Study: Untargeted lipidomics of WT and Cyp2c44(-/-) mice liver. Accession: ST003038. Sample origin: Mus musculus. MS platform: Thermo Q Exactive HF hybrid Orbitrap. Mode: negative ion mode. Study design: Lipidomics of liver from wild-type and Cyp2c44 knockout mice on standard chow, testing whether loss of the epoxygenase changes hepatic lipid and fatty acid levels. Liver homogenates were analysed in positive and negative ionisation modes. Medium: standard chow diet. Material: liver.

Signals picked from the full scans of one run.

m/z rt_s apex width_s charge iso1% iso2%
797.605 515 1.7e6 3 1 54 -
1572.102 515 1.1e6 5 1 96 97
904.607 515 1.0e6 3 1 59 -
1598.118 515 8.4e5 7 1 84 -
1513.043 515 2.4e5 7 1 62 -
1596.103 515 1.5e5 3 1 114 -
1510.086 515 1.3e5 5 - - -
744.562 515 1.2e5 5 - - -
688.493 516 8.7e5 5 1 42 -
838.597 516 7.3e5 5 1 44 -
1580.105 516 3.9e5 4 - - -
219.649 516 3.9e5 5 - - -
818.537 516 2.9e5 3 - - -
202.633 516 2.9e5 4 - - -
219.656 516 2.4e5 5 2 25 -
202.639 516 1.9e5 5 - - -
219.900 516 1.9e5 4 - - -
215.388 516 1.8e5 4 - - -
946.580 516 1.8e5 4 - - -
202.884 516 1.3e5 4 - - -
215.395 516 1.2e5 4 - - -
799.551 517 1.6e6 3 1 72 20
760.514 517 9.8e5 4 - - -
591.572 517 8.1e5 4 1 39 11
873.550 517 7.6e5 4 1 50 -
621.582 517 6.4e5 4 1 49 -
672.524 517 6.0e5 5 1 49 -
300.962 517 3.9e5 10 - - -
1582.117 517 2.6e5 4 1 40 -
868.565 517 2.6e5 4 1 42 -
1489.047 517 2.0e5 4 1 81 -
780.554 517 1.6e5 5 - - -
745.566 517 1.5e5 10 - - -
822.567 517 1.4e5 4 - - -
219.906 517 1.2e5 4 - - -
798.541 517 1.2e5 8 - - -
1456.039 518 1.3e6 4 1 73 -
1480.039 518 1.0e6 4 1 81 72
819.573 518 9.8e5 3 - - -
824.546 518 8.7e5 7 1 49 -
